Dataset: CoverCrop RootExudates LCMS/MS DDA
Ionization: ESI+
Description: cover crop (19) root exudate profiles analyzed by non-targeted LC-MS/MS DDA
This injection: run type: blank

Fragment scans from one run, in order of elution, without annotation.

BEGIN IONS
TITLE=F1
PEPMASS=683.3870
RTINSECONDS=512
87.052 8
89.060 45
105.071 64
117.097 6
119.051 5
119.058 5
121.059 9
121.068 62
131.076 13
131.090 5
133.087 100
137.060 4
145.075 5
147.081 24
147.088 7
149.094 6
163.111 7
165.089 20
173.078 7
177.111 12
177.121 5
206.137 4
221.143 4
221.152 7
223.104 8
251.146 6
269.148 14
269.159 39
295.149 5
313.188 5
315.194 5
321.198 5
495.121 5
572.256 4
599.272 5
683.387 29
END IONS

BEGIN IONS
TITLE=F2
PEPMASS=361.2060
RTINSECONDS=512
95.085 27
105.069 42
106.082 22
121.064 22
121.077 21
123.062 32
124.049 23
130.054 34
135.117 21
145.020 40
145.045 26
147.089 23
152.059 74
161.078 64
161.138 24
163.153 21
189.040 52
189.051 24
203.102 25
207.095 23
216.145 32
233.070 30
246.089 33
278.101 21
303.116 27
303.198 100
304.200 33
315.208 22
317.252 24
321.141 25
321.174 22
321.206 29
322.155 29
339.162 36
343.239 54
361.206 47
END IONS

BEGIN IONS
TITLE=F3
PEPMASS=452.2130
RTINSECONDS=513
119.090 80
123.115 69
165.085 79
169.057 80
220.132 73
221.111 73
255.124 87
255.143 77
265.151 93
278.185 69
334.205 68
351.212 88
365.202 71
375.202 79
392.250 95
393.254 100
406.259 87
413.205 96
431.480 84
434.260 67
435.206 82
END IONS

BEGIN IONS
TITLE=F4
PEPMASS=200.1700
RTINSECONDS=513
57.071 25
69.070 13
70.066 5
71.052 3
71.082 3
71.088 6
72.049 8
74.061 39
80.054 4
82.064 3
83.048 5
83.088 9
86.062 6
87.070 12
88.077 100
89.083 3
95.086 12
96.089 3
98.067 3
98.081 6
102.090 66
110.093 3
111.083 5
115.061 4
116.106 5
116.113 6
119.090 4
122.107 4
128.062 5
130.074 3
141.065 4
145.140 3
154.156 3
157.072 6
159.120 5
171.118 7
END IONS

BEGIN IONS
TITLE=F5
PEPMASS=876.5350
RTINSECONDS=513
87.043 1
87.049 1
89.059 3
105.070 3
117.090 1
131.070 2
133.087 9
175.094 1
175.103 2
177.112 6
177.123 3
178.114 1
211.134 1
219.119 1
219.134 1
221.133 1
223.157 1
225.128 1
251.138 1
265.162 3
269.150 2
269.164 2
270.155 1
295.173 1
295.185 1
309.179 1
309.195 2
313.189 2
353.221 1
397.253 1
771.462 1
859.507 21
860.505 7
860.533 3
876.533 100
END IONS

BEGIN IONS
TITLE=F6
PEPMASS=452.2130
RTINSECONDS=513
107.085 44
151.107 41
157.094 46
165.088 55
183.059 44
193.085 44
219.144 70
279.148 41
287.159 100
293.182 40
295.180 40
321.186 64
393.221 89
393.252 62
411.207 63
411.668 87
417.202 42
435.230 71
END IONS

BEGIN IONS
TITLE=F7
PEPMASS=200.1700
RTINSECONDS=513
55.057 4
55.062 3
57.029 2
57.071 6
69.069 5
71.050 5
71.088 5
72.043 4
74.061 12
74.066 6
79.054 5
81.070 2
83.084 6
84.083 3
84.091 3
88.076 100
89.081 2
93.064 2
95.087 7
95.093 6
97.100 2
100.113 3
102.092 81
103.098 4
109.104 2
115.059 2
116.107 11
117.074 2
117.110 3
128.057 3
130.118 3
130.125 5
145.081 3
156.174 3
157.182 4
171.084 2
END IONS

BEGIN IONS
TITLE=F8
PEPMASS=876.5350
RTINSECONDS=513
87.047 1
89.060 3
105.071 3
131.068 1
131.081 2
133.086 7
173.099 1
175.096 2
175.107 1
177.112 5
177.126 1
209.128 1
219.121 2
219.130 1
221.142 3
225.126 1
225.136 1
235.133 1
249.129 1
251.144 1
265.167 2
267.172 1
269.150 4
309.188 1
313.185 2
353.221 3
397.242 2
401.234 1
401.253 1
441.264 1
441.291 1
485.302 1
486.294 1
859.507 19
860.509 13
876.531 100
END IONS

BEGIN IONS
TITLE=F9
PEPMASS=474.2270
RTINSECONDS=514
227.149 97
319.151 69
330.224 87
331.177 59
414.272 52
417.262 100
434.258 70
449.249 60
457.290 81
END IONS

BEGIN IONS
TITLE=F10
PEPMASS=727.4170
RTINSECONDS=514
87.040 6
89.056 11
89.062 31
93.065 4
105.070 26
105.078 5
106.072 5
121.067 63
131.065 4
131.071 8
131.094 11
133.086 100
147.077 8
147.088 4
149.093 7
149.102 8
165.091 7
175.097 14
175.113 9
177.096 6
177.113 26
193.122 6
209.115 11
225.130 10
251.148 5
265.162 7
267.134 4
269.154 47
270.155 4
313.176 4
313.187 6
314.186 5
385.227 6
445.252 5
636.341 4
679.853 4
END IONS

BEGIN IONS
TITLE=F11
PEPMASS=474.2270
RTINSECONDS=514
474.250 100
END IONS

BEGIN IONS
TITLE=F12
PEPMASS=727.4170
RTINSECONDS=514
89.058 19
89.065 18
105.066 11
105.072 8
105.080 12
119.049 10
121.064 50
131.070 20
131.082 15
133.086 100
133.096 18
147.082 12
149.099 13
165.081 5
165.097 8
173.088 7
173.097 6
175.099 8
177.110 20
177.121 13
221.135 6
223.115 7
225.130 7
251.144 13
263.140 7
265.170 9
269.152 45
269.170 9
270.158 6
295.163 5
299.203 6
300.195 5
313.187 7
401.236 5
445.263 6
727.415 21
END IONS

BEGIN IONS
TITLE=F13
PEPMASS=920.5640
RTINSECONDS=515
89.061 1
105.070 2
131.071 1
131.083 1
133.086 7
175.098 1
177.113 5
219.124 1
221.136 1
255.160 1
267.178 1
269.157 2
313.173 1
313.188 1
397.248 1
441.270 1
903.532 13
904.537 6
905.562 1
920.559 100
END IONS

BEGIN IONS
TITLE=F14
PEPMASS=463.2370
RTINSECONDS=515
89.062 11
91.057 8
105.070 100
121.064 8
123.047 8
147.083 8
188.111 10
248.135 5
251.115 7
251.125 13
251.134 6
263.173 16
267.130 7
335.188 5
349.166 6
349.205 10
363.238 7
375.287 12
375.305 9
389.219 6
389.274 7
391.193 6
391.220 7
392.164 7
401.300 17
401.310 6
402.326 11
403.251 10
405.220 13
427.308 9
445.271 15
445.295 9
446.279 8
END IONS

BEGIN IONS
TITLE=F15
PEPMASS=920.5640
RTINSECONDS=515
87.044 1
89.057 1
89.065 1
105.070 1
131.073 2
133.087 6
175.095 1
177.107 2
177.114 5
219.123 1
221.130 1
221.144 1
225.134 1
255.163 1
265.170 2
269.153 2
269.170 1
270.155 1
279.158 1
295.168 1
299.188 1
309.192 2
313.187 2
397.235 1
799.460 1
903.528 12
903.552 5
904.540 7
920.560 100
END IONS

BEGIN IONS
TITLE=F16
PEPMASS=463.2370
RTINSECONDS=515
89.062 14
105.071 100
121.063 19
123.047 13
133.082 11
144.084 12
147.090 18
156.111 10
177.120 16
177.130 15
189.091 11
217.123 12
221.124 14
226.116 14
251.099 10
251.127 24
251.144 10
277.147 11
278.186 12
279.131 13
287.067 12
315.192 15
333.210 12
375.224 19
375.283 18
375.299 18
381.245 15
401.306 26
403.207 28
403.250 28
405.241 23
423.247 14
445.275 17
445.295 10
446.321 23
END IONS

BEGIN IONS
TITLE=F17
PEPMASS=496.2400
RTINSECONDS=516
496.265 100
END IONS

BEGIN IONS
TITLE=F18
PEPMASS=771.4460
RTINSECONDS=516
87.042 8
87.046 26
89.054 11
89.061 30
105.069 17
105.075 16
121.061 16
121.068 22
131.067 11
131.074 12
131.082 8
132.082 6
133.085 100
133.096 26
134.092 12
147.080 10
149.097 9
165.089 13
175.098 19
177.112 54
177.128 7
221.137 13
223.112 21
225.127 8
251.137 10
251.150 7
255.158 11
265.169 6
269.150 45
269.162 28
270.165 14
297.167 12
299.193 13
323.196 7
444.166 6
771.435 35
END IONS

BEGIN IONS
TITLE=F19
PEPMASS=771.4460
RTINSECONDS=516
87.043 14
89.060 32
105.068 21
105.075 10
112.895 5
117.094 6
121.063 29
121.075 6
122.070 5
131.065 4
131.071 9
131.089 10
133.087 100
147.084 15
149.025 5
163.124 5
165.094 6
175.097 16
177.115 59
193.120 7
209.123 4
221.141 9
221.152 4
223.113 6
225.135 13
233.138 5
235.137 7
251.148 5
263.153 4
269.157 51
270.167 6
309.191 4
313.178 6
327.212 4
489.294 6
771.447 12
END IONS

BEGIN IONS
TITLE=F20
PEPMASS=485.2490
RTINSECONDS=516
89.060 16
103.055 6
105.071 100
106.074 9
131.084 4
131.094 5
133.084 18
133.095 4
143.070 6
144.077 10
149.139 5
177.115 14
188.100 4
198.888 4
225.128 4
226.126 5
232.132 4
237.151 4
248.130 6
251.151 4
256.135 3
260.161 5
277.122 4
279.061 3
373.104 5
383.303 3
439.288 3
444.269 4
478.250 3
END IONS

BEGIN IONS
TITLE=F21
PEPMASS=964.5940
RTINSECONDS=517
89.065 2
131.069 1
133.086 4
175.097 3
177.119 2
221.135 1
221.151 1
225.130 1
265.167 1
269.152 2
270.160 1
309.188 1
313.181 1
323.185 1
353.216 1
617.385 1
723.693 1
742.400 1
947.562 11
948.564 5
964.585 100
END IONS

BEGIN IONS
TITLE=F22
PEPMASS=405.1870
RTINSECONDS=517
105.069 100
105.075 22
109.100 17
116.030 25
121.062 21
123.092 24
123.125 16
174.076 25
174.110 16
184.080 26
186.101 16
189.051 21
193.087 41
196.092 21
227.098 35
233.069 46
240.111 21
249.117 19
259.084 20
277.088 25
277.147 16
295.136 20
301.037 17
317.225 24
317.243 25
331.192 19
343.270 17
345.200 17
346.228 18
347.217 29
365.241 17
366.176 17
383.189 63
383.210 24
387.249 38
387.273 21
END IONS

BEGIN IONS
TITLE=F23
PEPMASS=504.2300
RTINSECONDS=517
105.070 100
106.074 18
121.102 13
123.085 14
133.093 12
151.123 13
177.957 13
191.078 23
209.083 12
217.128 16
220.115 14
233.153 14
235.130 16
244.877 12
250.151 12
251.122 11
275.173 11
277.183 14
278.144 12
303.164 15
304.172 12
323.262 14
324.186 13
345.168 12
363.134 11
363.178 29
363.220 11
378.136 16
387.211 12
391.209 12
410.239 16
445.257 32
447.249 16
458.256 11
463.245 17
487.329 12
END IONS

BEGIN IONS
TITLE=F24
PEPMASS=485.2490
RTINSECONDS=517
89.057 13
89.062 23
93.069 7
103.052 9
105.071 100
121.063 16
131.087 9
133.085 7
147.076 8
177.055 7
181.087 9
193.136 7
197.098 8
211.989 9
234.120 8
248.135 11
307.161 9
324.139 8
343.123 7
362.168 12
373.109 9
393.207 11
419.230 9
424.194 7
485.249 43
END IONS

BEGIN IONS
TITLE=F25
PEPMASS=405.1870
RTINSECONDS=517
105.071 100
121.074 19
131.089 15
149.060 16
157.098 17
173.107 20
175.082 15
177.127 16
189.045 17
193.082 29
196.089 29
201.129 19
205.095 17
214.129 31
219.107 21
234.133 18
235.130 15
263.134 26
277.093 34
284.139 39
295.862 16
296.155 30
303.120 20
318.262 19
328.220 17
343.224 34
343.267 24
345.209 32
347.132 15
347.227 27
365.167 26
366.682 16
375.298 16
383.194 91
387.220 28
387.262 19
END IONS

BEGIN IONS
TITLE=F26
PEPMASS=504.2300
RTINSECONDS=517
87.046 5
89.062 6
105.071 100
117.090 7
121.062 12
121.068 7
123.079 5
133.086 35
184.118 13
191.110 10
208.016 7
217.122 7
225.126 24
251.048 6
261.156 5
263.129 13
265.181 6
275.171 8
279.148 7
321.207 5
333.195 5
335.184 6
340.139 6
349.163 6
351.223 6
363.181 5
363.196 6
391.201 10
391.225 7
395.219 7
417.276 7
417.293 8
445.269 16
463.263 7
487.318 8
495.259 12
END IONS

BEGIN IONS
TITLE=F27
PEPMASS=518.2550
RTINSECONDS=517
518.277 100
END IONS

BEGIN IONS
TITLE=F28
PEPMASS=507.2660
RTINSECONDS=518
89.062 6
89.068 10
103.054 6
105.070 100
105.078 22
121.063 13
121.101 7
122.061 7
123.041 7
132.092 8
133.087 20
144.080 8
147.088 7
177.122 7
204.116 9
221.130 7
226.118 17
226.129 19
248.132 17
248.139 10
270.153 8
270.164 6
277.146 10
335.186 7
335.216 7
349.239 17
393.248 7
406.272 6
447.279 28
471.324 6
472.232 8
END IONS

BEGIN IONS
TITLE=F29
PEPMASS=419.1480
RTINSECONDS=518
93.071 8
97.064 6
105.070 100
105.079 13
106.082 7
121.068 13
121.102 8
122.058 7
142.158 6
144.081 10
147.085 14
147.092 11
147.119 6
149.099 7
173.078 6
175.121 11
181.053 7
208.154 7
210.113 8
225.238 7
233.109 6
279.161 17
333.177 13
338.141 7
343.216 7
347.183 7
359.218 8
361.220 8
361.242 11
379.192 6
401.234 16
401.258 7
401.278 9
END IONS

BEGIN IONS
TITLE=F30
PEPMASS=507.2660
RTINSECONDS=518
89.066 8
103.053 8
105.071 100
106.071 12
121.066 11
131.086 9
133.084 13
144.076 5
182.099 8
204.112 16
225.131 6
226.118 35
248.129 19
261.153 7
277.175 5
349.243 6
350.239 9
375.202 6
389.273 6
391.235 6
393.217 7
405.235 6
407.273 11
447.267 12
447.294 6
447.360 6
448.294 13
449.288 15
469.256 9
490.314 6
END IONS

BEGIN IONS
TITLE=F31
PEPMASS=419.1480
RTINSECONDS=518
103.061 7
105.071 100
121.066 6
133.103 4
145.033 4
147.079 13
149.128 5
163.112 5
197.066 5
199.108 10
205.130 4
207.063 4
207.131 12
210.113 5
214.800 4
261.149 5
265.179 7
267.123 6
303.195 4
315.225 4
317.244 9
319.173 5
321.138 6
337.114 9
349.176 4
357.286 4
361.238 13
361.258 4
362.253 5
374.287 5
386.388 6
401.186 5
401.212 4
END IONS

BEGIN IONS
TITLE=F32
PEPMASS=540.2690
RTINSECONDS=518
540.289 100
END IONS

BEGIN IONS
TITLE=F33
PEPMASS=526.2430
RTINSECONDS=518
87.051 10
89.060 9
89.065 17
90.070 7
102.070 6
105.070 100
105.079 44
115.074 6
121.061 9
121.070 16
124.085 6
133.086 39
133.097 16
146.102 10
147.081 6
149.140 6
153.105 5
157.021 5
172.074 7
179.103 9
198.156 5
221.120 6
225.128 18
229.169 7
229.198 5
231.055 7
233.197 7
265.179 6
269.156 5
270.144 7
337.208 5
339.206 6
343.128 5
363.223 6
467.298 11
526.242 14
END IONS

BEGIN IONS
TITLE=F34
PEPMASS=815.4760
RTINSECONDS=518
89.055 10
89.060 24
89.066 6
91.063 9
105.077 11
119.049 6
121.065 28
121.074 15
131.068 14
131.074 8
133.088 100
147.090 8
149.104 6
159.112 16
165.098 13
175.100 20
177.103 6
177.116 33
193.126 10
209.117 6
219.122 12
221.133 7
223.112 10
237.155 7
254.167 7
255.160 6
265.165 11
269.155 29
295.166 11
297.165 8
353.224 12
401.236 8
531.288 7
713.417 7
766.336 6
815.488 20
END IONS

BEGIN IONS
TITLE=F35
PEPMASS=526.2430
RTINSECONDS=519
89.061 32
102.070 15
103.055 7
105.070 100
105.076 38
106.070 7
117.090 5
121.066 20
123.049 6
124.085 8
131.071 8
133.087 42
133.097 15
141.071 5
165.094 6
181.089 7
185.083 8
225.129 20
225.140 8
226.146 5
235.133 5
239.150 5
255.139 6
261.194 8
269.149 14
277.182 7
325.212 5
343.141 6
353.246 6
366.925 7
395.277 5
398.160 5
430.307 6
467.244 8
467.334 9
469.267 6
END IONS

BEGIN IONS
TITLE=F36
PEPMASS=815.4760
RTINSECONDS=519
89.060 29
117.093 12
121.066 27
131.070 31
131.088 11
133.087 100
133.098 29
134.085 12
161.116 13
164.126 14
175.094 16
177.103 12
177.118 58
177.125 15
189.080 13
193.127 17
219.117 12
221.140 32
251.148 21
261.152 17
265.171 17
269.157 57
270.162 26
271.155 13
297.166 12
299.198 11
304.013 11
343.215 17
437.299 14
489.298 14
491.296 14
540.278 12
548.283 12
665.825 15
666.828 12
757.417 11
END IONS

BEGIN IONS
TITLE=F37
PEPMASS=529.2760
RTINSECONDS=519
89.067 5
105.071 100
121.069 9
131.086 6
133.086 17
155.084 5
166.091 18
169.101 8
176.111 7
177.107 10
177.120 7
191.111 6
204.108 8
210.117 11
225.127 14
226.114 19
226.130 15
227.136 6
248.132 23
270.143 11
278.149 8
305.156 7
401.161 5
417.137 8
452.244 6
END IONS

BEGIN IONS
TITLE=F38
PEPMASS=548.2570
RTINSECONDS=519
83.090 38
87.050 39
89.060 44
103.055 24
105.067 100
105.079 62
107.084 27
131.072 47
133.084 25
133.098 59
137.027 60
146.099 34
149.096 36
165.087 39
173.143 28
178.076 26
181.085 24
204.120 22
251.172 24
305.215 24
333.251 31
344.130 22
361.030 22
419.278 22
473.269 32
474.238 22
489.250 33
489.267 46
489.316 26
491.292 27
503.337 30
518.270 25
526.263 40
526.307 22
531.326 49
532.299 36
END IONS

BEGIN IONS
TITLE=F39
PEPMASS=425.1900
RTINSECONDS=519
91.056 2
97.070 2
110.033 7
123.051 2
124.044 3
138.063 7
138.069 17
138.078 3
139.075 2
149.103 2
155.072 3
199.120 2
209.080 2
210.086 17
210.098 2
213.131 2
237.108 5
239.111 3
239.140 5
311.154 5
323.134 2
325.164 4
343.132 100
344.137 13
379.231 3
384.176 3
407.149 2
END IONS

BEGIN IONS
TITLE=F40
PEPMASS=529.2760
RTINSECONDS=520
105.072 100
119.049 5
121.063 13
131.073 5
131.083 8
133.086 11
135.088 5
177.112 10
177.124 6
225.128 20
226.109 10
226.118 5
234.131 6
240.153 6
248.125 8
248.136 10
270.143 7
270.156 6
313.196 7
315.187 5
365.109 7
379.204 6
425.264 6
437.227 6
452.246 8
469.255 6
507.280 5
529.277 35
END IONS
